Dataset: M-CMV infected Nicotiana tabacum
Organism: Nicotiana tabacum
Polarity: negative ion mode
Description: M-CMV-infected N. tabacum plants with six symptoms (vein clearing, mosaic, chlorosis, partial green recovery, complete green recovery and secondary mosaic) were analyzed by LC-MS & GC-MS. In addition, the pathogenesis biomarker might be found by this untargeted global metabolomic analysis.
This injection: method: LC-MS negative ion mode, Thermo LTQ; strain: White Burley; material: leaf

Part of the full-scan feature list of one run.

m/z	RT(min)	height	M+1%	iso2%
293.3	5.14	2.1e5	19	3
291.3	5.14	1.1e5	20	-
611.4	5.14	7.7e3	-	-
315.3	5.15	1.7e4	20	-
277.2	5.15	1.3e4	22	-
313.4	5.16	7.6e3	29	-
607.1	5.17	2.0e4	31	8
315.4	5.19	2.2e4	22	20
381.3	5.19	1.0e4	25	-
321.2	5.20	4.6e4	23	11
611.4	5.20	1.3e4	28	24
263.2	5.21	2.1e4	-	-
635.1	5.21	1.6e4	31	13
264.3	5.21	7.7e3	-	-
295.3	5.21	4.8e4	24	-
293.3	5.21	3.2e4	-	-
412.9	5.21	2.6e4	26	9
775.5	5.21	1.1e4	49	19
294.4	5.21	1.1e4	-	-
579.1	5.21	8.2e3	41	-
193.3	5.21	7.4e3	-	-
691.4	5.21	6.3e3	41	-
455.9	5.21	6.3e3	-	-
633.1	5.22	1.6e4	37	-
277.3	5.22	7.9e3	31	-
649.0	5.22	7.8e3	-	-
383.2	5.22	6.9e3	28	-
319.3	5.24	8.1e3	-	-
621.1	5.25	2.1e5	28	6
222.4	5.25	1.1e4	-	-
620.4	5.26	6.6e3	-	-
199.1	5.26	9.8e4	15	3
699.1	5.26	9.3e3	29	-
323.3	5.27	6.4e3	-	-
337.3	5.27	6.1e3	-	-
295.3	5.28	4.8e4	26	-
385.2	5.28	1.7e4	20	12
307.2	5.29	1.3e4	26	-
579.1	5.29	1.1e4	30	-
277.3	5.29	7.6e4	17	-
663.1	5.29	3.2e4	25	13
859.5	5.29	2.5e4	-	-
338.9	5.29	1.7e4	24	-
845.7	5.29	1.4e4	-	-
249.3	5.30	1.8e4	29	-
265.3	5.31	1.7e5	14	7
297.3	5.31	6.5e4	20	-
327.0	5.31	5.7e4	-	-
358.9	5.31	2.8e4	-	-
321.3	5.31	2.6e4	21	-
299.4	5.31	2.2e4	20	-
933.0	5.31	7.6e3	67	-
106.3	5.31	7.5e3	-	-
551.2	5.31	6.0e3	-	-
635.2	5.32	3.7e5	30	8
291.3	5.32	8.0e3	-	-
671.4	5.32	6.7e3	48	-
238.4	5.33	7.5e3	-	-
213.2	5.34	7.9e6	12	1
427.0	5.34	2.5e5	-	-
860.2	5.34	6.8e4	-	-
846.3	5.34	5.6e4	-	-
848.4	5.34	1.5e4	-	-
593.0	5.36	3.2e4	-	-
676.6	5.36	1.1e4	-	-
677.2	5.36	4.8e4	35	10
311.3	5.37	1.6e5	20	7
372.9	5.37	7.8e4	10	10
373.8	5.37	1.7e4	-	-
309.4	5.37	1.2e4	-	-
930.0	5.37	6.5e3	48	-
106.2	5.37	6.2e3	-	-
235.2	5.38	9.4e3	19	-
372.4	5.38	9.4e3	-	-
577.5	5.38	7.4e3	42	25
269.3	5.39	9.0e3	25	-
321.3	5.39	1.6e4	24	-
421.3	5.39	6.6e3	-	-
847.4	5.40	2.5e4	-	-
787.6	5.40	1.1e4	55	-
92.2	5.40	9.9e3	-	-
386.6	5.40	9.6e3	-	-
254.5	5.41	3.1e6	18	2
253.7	5.41	1.1e6	-	-
509.5	5.41	8.5e4	-	-
508.5	5.41	5.8e4	-	-
507.3	5.41	1.9e4	-	-
353.3	5.41	9.6e3	-	-
505.4	5.41	6.5e3	-	-
634.9	5.41	1.9e4	-	-
653.4	5.41	1.1e4	-	-
858.9	5.41	6.2e3	-	-
227.2	5.42	1.4e5	17	-
861.2	5.42	3.5e4	-	-
277.3	5.43	1.1e5	22	-
221.3	5.43	6.9e3	-	-
506.3	5.43	7.6e3	-	-
883.4	5.43	7.2e3	-	-
409.0	5.43	6.2e3	-	-
325.4	5.44	1.7e5	23	9
386.9	5.44	6.2e4	29	10
386.2	5.44	1.3e4	-	-
656.8	5.44	8.4e3	51	-
670.7	5.44	7.3e3	-	-
669.6	5.44	6.9e3	-	-
293.3	5.45	1.9e4	16	-
354.7	5.45	7.1e3	-	-
485.3	5.46	1.3e4	-	-
407.0	5.46	8.3e3	-	-
244.3	5.46	1.1e4	12	-
817.7	5.47	1.6e4	-	-
242.3	5.47	1.2e4	-	-
262.3	5.47	8.7e3	28	-
271.4	5.48	1.7e4	21	-
269.4	5.48	1.3e4	-	-
653.5	5.48	1.1e4	59	-
433.4	5.48	1.4e4	23	-
297.4	5.48	1.1e4	-	-
481.4	5.49	1.4e5	34	-
935.4	5.49	5.2e4	45	-
818.8	5.49	1.0e4	-	-
241.3	5.50	5.1e4	-	-
632.7	5.50	8.6e3	-	-
343.3	5.50	6.2e3	-	-
248.3	5.51	1.1e4	-	-
291.4	5.51	8.0e3	-	-
407.4	5.51	6.5e3	-	-
339.4	5.51	7.3e4	21	9
279.3	5.51	6.2e4	21	-
401.1	5.51	2.4e4	22	-
676.4	5.51	1.4e4	-	-
205.3	5.52	4.6e4	15	-
373.4	5.52	1.2e4	-	-
555.5	5.52	1.1e4	38	-
495.5	5.52	7.6e3	-	-
399.0	5.53	9.0e3	-	-
321.4	5.53	6.1e3	-	-
305.2	5.54	4.0e5	20	3
345.4	5.54	4.0e5	-	-
331.4	5.54	2.8e5	25	8
446.5	5.54	6.9e4	39	-
347.5	5.54	2.9e4	-	-
405.5	5.54	1.6e4	-	-
329.2	5.54	1.1e4	29	-
485.4	5.54	9.0e3	42	16
546.9	5.54	8.2e3	42	-
637.6	5.54	7.0e3	-	-
885.2	5.54	3.1e4	-	-
647.8	5.54	2.6e4	-	-
862.2	5.54	1.9e4	-	-
712.6	5.54	1.5e4	49	22
267.3	5.54	9.1e3	30	-
845.7	5.54	7.2e3	-	-
762.8	5.54	6.0e3	-	-
675.3	5.55	4.3e4	44	16
483.5	5.56	9.9e3	-	-
392.6	5.56	6.1e3	-	-
286.5	5.56	6.4e4	13	-
646.8	5.56	5.4e4	-	-
285.5	5.56	1.8e4	-	-
648.8	5.56	1.7e4	-	-
409.4	5.56	7.6e3	27	-
808.7	5.56	7.0e3	-	-
883.5	5.57	2.2e4	-	-
301.3	5.57	1.5e4	24	-
636.8	5.57	9.0e3	-	-
506.6	5.57	8.5e3	-	-
633.8	5.57	7.1e3	-	-
789.7	5.58	1.7e4	-	-
819.5	5.58	8.6e3	57	-
255.3	5.58	1.5e6	17	2
473.4	5.58	4.4e5	32	7
534.8	5.58	1.7e5	26	5
804.7	5.58	1.5e4	38	-
396.4	5.58	1.4e4	-	-
876.6	5.58	9.8e3	51	-
918.4	5.58	9.1e3	-	-
701.3	5.58	7.7e3	41	29
849.3	5.58	7.5e3	32	-
601.3	5.58	6.6e3	44	25
513.3	5.59	1.0e4	-	-
533.6	5.59	8.2e3	-	-
587.4	5.59	7.3e3	48	-
659.0	5.59	6.7e3	-	-
691.4	5.59	6.6e3	-	-
638.9	5.60	6.8e3	-	-
793.7	5.61	1.8e4	47	-
392.9	5.61	8.8e3	-	-
638.3	5.61	6.6e3	-	-
505.6	5.61	6.5e3	-	-
760.7	5.61	4.7e4	-	-
495.5	5.61	1.2e4	36	12
398.8	5.61	1.1e4	-	-
329.2	5.61	7.6e3	-	-
352.5	5.61	7.3e3	-	-
870.3	5.62	3.3e4	61	-
281.4	5.63	2.6e5	21	-
678.5	5.63	7.5e3	-	-
513.2	5.64	1.5e4	26	-
263.3	5.64	7.0e3	-	-
